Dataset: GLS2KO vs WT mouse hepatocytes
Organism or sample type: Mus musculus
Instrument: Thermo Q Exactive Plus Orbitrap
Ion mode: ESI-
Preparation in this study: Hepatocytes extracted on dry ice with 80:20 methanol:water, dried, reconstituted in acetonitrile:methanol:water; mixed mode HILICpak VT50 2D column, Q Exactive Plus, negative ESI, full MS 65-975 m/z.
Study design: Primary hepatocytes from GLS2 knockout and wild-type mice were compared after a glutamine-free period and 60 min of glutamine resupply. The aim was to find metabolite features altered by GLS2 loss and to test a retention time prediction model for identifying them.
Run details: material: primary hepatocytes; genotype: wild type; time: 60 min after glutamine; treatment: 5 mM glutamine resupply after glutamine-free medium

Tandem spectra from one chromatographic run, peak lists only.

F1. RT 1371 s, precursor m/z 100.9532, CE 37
strong (>30%): 84.951

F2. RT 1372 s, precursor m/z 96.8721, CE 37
strong (>30%): 78.959

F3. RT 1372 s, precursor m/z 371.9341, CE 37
strong (>30%): 126.905
weak (<5%): 72.409 293.661 280.989

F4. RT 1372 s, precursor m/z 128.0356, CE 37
strong (>30%): 128.036
medium (5-30%): 82.328 58.023 53.296 53.625

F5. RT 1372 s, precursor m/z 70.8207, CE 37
strong (>30%): 64.867

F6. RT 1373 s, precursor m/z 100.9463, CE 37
strong (>30%): 100.946
weak (<5%): 84.951

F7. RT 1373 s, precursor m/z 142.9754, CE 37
strong (>30%): 95.904 76.244 78.108 76.594 54.214 54.827 67.893 71.408 80.280

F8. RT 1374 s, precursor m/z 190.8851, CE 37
strong (>30%): 190.885 174.891
weak (<5%): 111.009 66.900

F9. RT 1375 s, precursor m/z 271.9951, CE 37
strong (>30%): 98.949 102.056
medium (5-30%): 174.078
weak (<5%): 131.974

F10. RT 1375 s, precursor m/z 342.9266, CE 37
strong (>30%): 126.905
medium (5-30%): 78.959 171.007
weak (<5%): 245.227 253.117

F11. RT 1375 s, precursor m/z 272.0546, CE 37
strong (>30%): 98.949 174.077 102.056
weak (<5%): 74.739 256.087 115.590 76.898 116.725

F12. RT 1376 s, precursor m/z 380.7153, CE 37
strong (>30%): 126.905
medium (5-30%): 380.716

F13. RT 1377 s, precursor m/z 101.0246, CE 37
strong (>30%): 84.951

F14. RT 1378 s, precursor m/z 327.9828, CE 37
strong (>30%): 126.905

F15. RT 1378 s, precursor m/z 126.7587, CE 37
strong (>30%): 126.905

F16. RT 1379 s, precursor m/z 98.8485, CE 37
strong (>30%): 82.954
medium (5-30%): 80.963

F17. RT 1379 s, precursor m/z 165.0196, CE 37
strong (>30%): 96.970
medium (5-30%): 78.959 121.030

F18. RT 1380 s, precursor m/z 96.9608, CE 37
strong (>30%): 78.959

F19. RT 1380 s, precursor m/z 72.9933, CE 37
strong (>30%): 72.993 54.587 61.744 57.336

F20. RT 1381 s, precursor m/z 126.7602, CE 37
strong (>30%): 126.905
weak (<5%): 127.049

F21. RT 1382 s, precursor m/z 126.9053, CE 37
strong (>30%): 126.905

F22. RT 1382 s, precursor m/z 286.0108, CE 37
strong (>30%): 98.949 71.139
medium (5-30%): 71.135 171.999 97.383 188.654 56.560 183.699 52.112 65.920 165.769
weak (<5%): 68.106 103.691

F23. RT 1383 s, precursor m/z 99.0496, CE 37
strong (>30%): 82.955

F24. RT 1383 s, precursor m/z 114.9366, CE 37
strong (>30%): 114.937
weak (<5%): 71.014 86.990 52.917

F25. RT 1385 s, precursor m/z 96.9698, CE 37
strong (>30%): 78.959
medium (5-30%): 96.970

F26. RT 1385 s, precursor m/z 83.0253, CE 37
strong (>30%): 83.025 71.280
medium (5-30%): 71.277 73.833 57.858 51.592

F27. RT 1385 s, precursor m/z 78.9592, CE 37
strong (>30%): 78.959
weak (<5%): 62.964

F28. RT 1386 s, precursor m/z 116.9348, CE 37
strong (>30%): 116.935 73.030
medium (5-30%): 84.008

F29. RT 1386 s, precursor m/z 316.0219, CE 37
strong (>30%): 100.946 98.949
weak (<5%): 190.606 176.832

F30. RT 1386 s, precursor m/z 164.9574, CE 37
strong (>30%): 96.970 78.959
medium (5-30%): 121.030

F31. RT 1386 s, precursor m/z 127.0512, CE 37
strong (>30%): 126.905

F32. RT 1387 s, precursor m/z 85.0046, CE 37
strong (>30%): 85.005
medium (5-30%): 80.774

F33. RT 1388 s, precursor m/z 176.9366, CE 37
strong (>30%): 78.959
medium (5-30%): 158.926 176.937

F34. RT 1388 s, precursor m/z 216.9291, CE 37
strong (>30%): 96.970 78.959
medium (5-30%): 198.919

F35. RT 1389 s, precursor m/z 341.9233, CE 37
strong (>30%): 126.905

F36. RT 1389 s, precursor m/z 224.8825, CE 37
strong (>30%): 126.905
weak (<5%): 71.274

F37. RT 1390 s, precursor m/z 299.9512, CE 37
strong (>30%): 98.949
weak (<5%): 126.905

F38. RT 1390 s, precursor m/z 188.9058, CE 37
strong (>30%): 126.905 81.620 72.726 54.310 105.710 107.436 50.540 82.837 51.596

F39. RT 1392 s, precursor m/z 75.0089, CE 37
strong (>30%): 75.009
medium (5-30%): 72.993

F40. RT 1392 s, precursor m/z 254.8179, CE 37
strong (>30%): 126.905
medium (5-30%): 254.818

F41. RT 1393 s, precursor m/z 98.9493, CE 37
strong (>30%): 98.949
weak (<5%): 82.954

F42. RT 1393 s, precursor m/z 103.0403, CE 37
strong (>30%): 59.014
medium (5-30%): 103.041

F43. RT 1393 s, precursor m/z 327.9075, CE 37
strong (>30%): 126.905

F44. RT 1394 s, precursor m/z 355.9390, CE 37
strong (>30%): 126.905

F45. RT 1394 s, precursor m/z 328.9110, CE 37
strong (>30%): 126.905

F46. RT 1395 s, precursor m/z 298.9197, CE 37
strong (>30%): 126.905
weak (<5%): 93.708 93.266 90.913 57.084 132.421 94.337

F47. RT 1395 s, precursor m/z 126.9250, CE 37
strong (>30%): 126.905
weak (<5%): 127.049

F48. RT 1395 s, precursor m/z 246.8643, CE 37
strong (>30%): 126.905

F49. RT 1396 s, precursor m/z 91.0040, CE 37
strong (>30%): 72.428 82.433 66.534 56.550 79.891 50.507 56.766

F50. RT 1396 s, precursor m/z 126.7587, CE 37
strong (>30%): 126.905

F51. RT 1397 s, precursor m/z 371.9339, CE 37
strong (>30%): 126.905

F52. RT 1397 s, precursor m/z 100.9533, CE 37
strong (>30%): 84.951

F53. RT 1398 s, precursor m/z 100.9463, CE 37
strong (>30%): 100.946
weak (<5%): 84.951

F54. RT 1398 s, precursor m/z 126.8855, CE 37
strong (>30%): 126.905
weak (<5%): 127.049

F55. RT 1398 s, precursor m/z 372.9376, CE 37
strong (>30%): 126.905

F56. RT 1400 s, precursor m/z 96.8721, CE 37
strong (>30%): 78.959

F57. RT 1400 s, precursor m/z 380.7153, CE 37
strong (>30%): 126.905
medium (5-30%): 380.716

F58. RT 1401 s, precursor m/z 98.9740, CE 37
strong (>30%): 82.954
medium (5-30%): 80.963

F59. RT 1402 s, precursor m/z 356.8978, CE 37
strong (>30%): 126.905

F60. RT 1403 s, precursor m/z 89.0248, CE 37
strong (>30%): 89.025 72.387 68.358 50.155

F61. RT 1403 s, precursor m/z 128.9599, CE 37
strong (>30%): 72.426 113.331 98.280 90.166 83.183

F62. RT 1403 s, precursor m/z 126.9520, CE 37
strong (>30%): 126.905
weak (<5%): 127.049

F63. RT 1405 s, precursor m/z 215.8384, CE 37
strong (>30%): 215.838 126.905
weak (<5%): 179.951 85.043

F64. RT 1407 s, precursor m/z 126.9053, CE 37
strong (>30%): 126.905
weak (<5%): 127.049

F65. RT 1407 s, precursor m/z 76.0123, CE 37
strong (>30%): 76.012
medium (5-30%): 73.099 62.052 54.823

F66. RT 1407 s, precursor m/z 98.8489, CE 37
strong (>30%): 82.954
medium (5-30%): 98.847

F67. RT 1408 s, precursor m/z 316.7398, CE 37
strong (>30%): 316.740
medium (5-30%): 126.905
weak (<5%): 262.245 88.077

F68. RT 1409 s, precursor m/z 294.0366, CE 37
strong (>30%): 96.970
medium (5-30%): 102.056 222.016 78.959 174.078 245.823 227.123 188.140 97.909

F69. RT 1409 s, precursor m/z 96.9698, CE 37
strong (>30%): 78.959
medium (5-30%): 96.970

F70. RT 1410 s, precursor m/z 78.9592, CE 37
strong (>30%): 78.959
weak (<5%): 79.031

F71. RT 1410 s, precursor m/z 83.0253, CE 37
strong (>30%): 83.025
medium (5-30%): 71.278 71.282

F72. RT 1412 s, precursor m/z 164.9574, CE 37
strong (>30%): 96.970 78.959
weak (<5%): 121.030

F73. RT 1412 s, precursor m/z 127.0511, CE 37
strong (>30%): 126.905

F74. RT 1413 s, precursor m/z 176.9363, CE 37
strong (>30%): 78.959
medium (5-30%): 158.926 176.937

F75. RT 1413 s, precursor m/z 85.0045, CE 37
strong (>30%): 85.005
medium (5-30%): 73.123 68.010 74.685

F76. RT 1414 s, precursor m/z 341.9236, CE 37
strong (>30%): 126.905

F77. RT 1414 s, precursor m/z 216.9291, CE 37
strong (>30%): 96.970 78.959
medium (5-30%): 198.919

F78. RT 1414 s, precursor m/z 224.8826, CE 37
strong (>30%): 126.905
medium (5-30%): 71.275

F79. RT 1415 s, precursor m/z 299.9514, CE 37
strong (>30%): 98.949
medium (5-30%): 148.192 153.609

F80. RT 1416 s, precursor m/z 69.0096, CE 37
strong (>30%): 69.010 51.561

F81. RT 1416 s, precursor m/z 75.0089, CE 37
strong (>30%): 75.009
medium (5-30%): 72.993

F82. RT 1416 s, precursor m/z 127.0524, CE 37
strong (>30%): 126.905
weak (<5%): 127.052

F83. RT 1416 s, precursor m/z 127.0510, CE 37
strong (>30%): 126.905
weak (<5%): 127.052

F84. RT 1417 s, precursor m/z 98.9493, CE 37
strong (>30%): 98.949
weak (<5%): 82.954

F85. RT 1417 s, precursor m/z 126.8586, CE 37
strong (>30%): 126.905

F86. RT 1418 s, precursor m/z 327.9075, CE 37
strong (>30%): 126.905

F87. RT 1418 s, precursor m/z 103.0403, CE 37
strong (>30%): 59.014
medium (5-30%): 103.041

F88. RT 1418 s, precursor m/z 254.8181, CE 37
strong (>30%): 126.905 186.939
medium (5-30%): 78.959 254.818

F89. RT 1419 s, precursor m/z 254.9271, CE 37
strong (>30%): 126.905 186.940
medium (5-30%): 78.959

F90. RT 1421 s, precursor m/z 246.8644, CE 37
strong (>30%): 126.905
medium (5-30%): 246.865

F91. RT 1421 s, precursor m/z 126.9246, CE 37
strong (>30%): 126.905
weak (<5%): 127.050
